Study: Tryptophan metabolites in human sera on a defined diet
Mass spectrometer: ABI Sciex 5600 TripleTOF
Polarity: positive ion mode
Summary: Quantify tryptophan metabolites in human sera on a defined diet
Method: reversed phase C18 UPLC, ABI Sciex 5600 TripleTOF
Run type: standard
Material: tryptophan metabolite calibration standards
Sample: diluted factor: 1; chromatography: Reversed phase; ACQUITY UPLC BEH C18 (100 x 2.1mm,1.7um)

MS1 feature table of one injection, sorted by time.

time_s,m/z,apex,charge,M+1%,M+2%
840,349.328,8.3e1,-,-,-
840,322.282,7.6e1,-,-,-
840,221.214,7.0e1,-,-,-
840,341.199,6.7e1,-,-,-
844,70.996,1.6e2,-,-,-
844,123.092,1.5e2,-,-,-
844,357.318,1.3e2,-,-,-
844,88.119,1.1e2,-,-,-
844,102.100,1.1e2,-,-,-
844,337.278,1.1e2,-,-,-
844,57.056,1.0e2,-,-,-
844,61.011,1.0e2,-,-,-
844,271.296,9.0e1,-,-,-
846,457.333,1.9e2,-,-,-
846,241.137,1.6e2,-,-,-
849,325.202,1.7e2,-,-,-
849,377.312,1.6e2,-,-,-
849,283.297,1.3e2,-,-,-
849,285.165,1.2e2,-,-,-
849,170.112,8.7e1,-,-,-
849,81.076,6.5e1,-,-,-
851,109.110,2.4e2,-,-,-
851,237.138,2.4e2,-,-,-
851,329.197,2.3e2,-,-,-
851,241.281,2.3e2,-,-,-
851,487.425,2.2e2,-,-,-
851,267.154,2.2e2,-,-,-
851,171.118,2.2e2,-,-,-
851,240.224,2.1e2,-,-,-
851,351.221,2.0e2,-,-,-
851,319.266,1.9e2,-,-,-
851,437.402,1.9e2,-,-,-
851,225.117,1.8e2,-,-,-
851,283.207,1.8e2,-,-,-
851,182.981,1.7e2,-,-,-
851,145.969,1.7e2,-,-,-
851,367.255,1.7e2,-,-,-
851,139.124,1.6e2,-,-,-
851,219.130,1.6e2,-,-,-
851,181.141,1.5e2,-,-,-
851,191.126,1.4e2,-,-,-
851,181.105,1.3e2,-,-,-
851,356.343,1.3e2,-,-,-
851,197.136,1.3e2,-,-,-
851,178.141,1.3e2,-,-,-
851,152.087,1.2e2,-,-,-
851,297.165,1.2e2,-,-,-
851,147.129,1.2e2,-,-,-
851,167.124,1.2e2,-,-,-
851,222.177,1.1e2,-,-,-
851,265.172,1.1e2,-,-,-
851,254.249,1.1e2,-,-,-
851,302.176,1.0e2,-,-,-
851,144.011,1.0e2,-,-,-
851,195.195,1.0e2,-,-,-
851,175.166,1.0e2,-,-,-
851,83.065,9.5e1,-,-,-
851,394.351,9.5e1,-,-,-
851,179.162,7.7e1,-,-,-
853,300.181,2.0e2,-,-,-
853,125.105,1.9e2,-,-,-
853,91.512,1.6e2,-,-,-
853,138.992,1.6e2,-,-,-
853,115.104,1.5e2,-,-,-
853,153.143,1.4e2,-,-,-
853,243.912,1.3e2,-,-,-
853,359.339,1.2e2,-,-,-
853,84.051,1.2e2,-,-,-
853,351.294,1.1e2,-,-,-
853,129.065,1.1e2,-,-,-
853,166.008,1.1e2,-,-,-
853,311.216,1.1e2,-,-,-
853,138.141,1.0e2,-,-,-
853,227.159,9.7e1,-,-,-
853,355.114,9.6e1,-,-,-
853,407.335,9.5e1,-,-,-
853,137.074,9.0e1,-,-,-
853,459.243,9.0e1,-,-,-
853,52.009,8.7e1,-,-,-
853,141.997,8.6e1,-,-,-
853,105.963,8.4e1,-,-,-
856,128.971,2.4e2,-,-,-
856,341.351,2.3e2,-,-,-
856,255.261,2.3e2,-,-,-
856,311.185,2.3e2,-,-,-
856,167.052,2.2e2,-,-,-
856,352.351,2.2e2,-,-,-
856,101.972,2.1e2,-,-,-
856,339.310,2.1e2,-,-,-
856,291.228,2.0e2,-,-,-
856,199.192,2.0e2,-,-,-
856,369.239,2.0e2,-,-,-
856,223.120,2.0e2,-,-,-
856,141.009,1.9e2,-,-,-
856,200.119,1.9e2,-,-,-
856,121.038,1.9e2,-,-,-
856,155.122,1.9e2,-,-,-
856,174.097,1.7e2,-,-,-
856,116.154,1.7e2,-,-,-
856,235.232,1.7e2,-,-,-
856,103.965,1.7e2,-,-,-
856,331.251,1.6e2,-,-,-
856,148.102,1.5e2,-,-,-
856,185.114,1.5e2,-,-,-
856,117.080,1.5e2,-,-,-
856,92.044,1.5e2,-,-,-
856,85.947,1.4e2,-,-,-
856,165.145,1.4e2,-,-,-
856,109.075,1.4e2,-,-,-
856,139.089,1.4e2,-,-,-
856,267.191,1.3e2,-,-,-
856,283.151,1.3e2,-,-,-
856,123.066,1.3e2,-,-,-
856,132.078,1.3e2,-,-,-
856,213.208,1.3e2,-,-,-
856,99.957,1.2e2,-,-,-
856,153.107,1.2e2,-,-,-
856,102.961,1.2e2,-,-,-
856,111.091,1.2e2,-,-,-
856,301.111,1.2e2,-,-,-
856,337.205,1.1e2,-,-,-
856,102.136,1.0e2,-,-,-
856,107.095,1.0e2,-,-,-
856,84.952,1.0e2,-,-,-
856,258.129,9.3e1,-,-,-
858,371.361,2.1e2,-,-,-
858,338.383,2.0e2,-,-,-
858,226.978,1.8e2,-,-,-
858,237.177,1.8e2,-,-,-
858,157.100,1.5e2,-,-,-
858,341.343,1.5e2,-,-,-
858,53.847,1.3e2,-,-,-
858,90.984,1.2e2,-,-,-
858,74.065,1.1e2,-,-,-
858,201.095,1.1e2,-,-,-
858,144.081,6.6e1,-,-,-
858,100.084,6.6e1,-,-,-
858,141.105,6.1e1,-,-,-
858,105.079,5.7e1,-,-,-
860,279.127,2.1e2,-,-,-
860,281.280,2.0e2,-,-,-
860,327.221,1.9e2,-,-,-
860,309.241,1.8e2,-,-,-
860,209.107,1.6e2,-,-,-
860,270.312,1.5e2,-,-,-
860,241.134,1.5e2,-,-,-
860,307.263,1.3e2,-,-,-
860,184.909,1.2e2,-,-,-
860,111.127,1.1e2,-,-,-
860,235.124,9.8e1,-,-,-
863,177.182,2.2e2,-,-,-
863,185.005,7.7e1,-,-,-
865,284.328,2.0e2,-,-,-
865,269.279,1.6e2,-,-,-
865,309.203,8.1e1,-,-,-
865,183.121,6.1e1,-,-,-
867,381.329,1.2e2,-,-,-
872,489.433,9.8e1,-,-,-
872,185.104,4.4e1,-,-,-
874,247.197,2.1e2,-,-,-
874,307.261,1.3e2,-,-,-
874,102.964,4.0e1,-,-,-
874,180.128,3.7e1,-,-,-
876,251.213,1.1e2,-,-,-
876,223.190,7.5e1,-,-,-
879,169.105,1.2e2,-,-,-
879,104.079,5.7e1,-,-,-
879,80.949,3.9e1,-,-,-
881,277.246,2.4e2,-,-,-
881,385.357,2.4e2,-,-,-
881,275.196,2.3e2,-,-,-
881,239.266,2.2e2,-,-,-
881,113.142,2.2e2,-,-,-
881,311.187,2.1e2,-,-,-
881,323.188,2.0e2,-,-,-
881,420.373,1.8e2,-,-,-
881,268.135,1.7e2,-,-,-
881,393.265,1.7e2,-,-,-
881,140.002,1.6e2,-,-,-
881,251.159,1.6e2,-,-,-
881,194.140,1.6e2,-,-,-
881,327.244,1.5e2,-,-,-
881,372.149,1.5e2,-,-,-
881,295.230,1.5e2,-,-,-
881,182.982,1.5e2,-,-,-
881,321.207,1.4e2,-,-,-
881,204.163,1.4e2,-,-,-
881,138.992,1.4e2,-,-,-
881,285.171,1.3e2,-,-,-
881,213.169,1.3e2,-,-,-
881,171.096,1.3e2,-,-,-
881,373.322,1.3e2,-,-,-
881,283.297,1.3e2,-,-,-
881,253.134,1.1e2,-,-,-
881,384.376,1.1e2,-,-,-
881,235.156,1.1e2,-,-,-
881,349.320,1.0e2,-,-,-
881,203.074,8.7e1,-,-,-
881,341.198,7.7e1,-,-,-
881,151.145,7.5e1,-,-,-
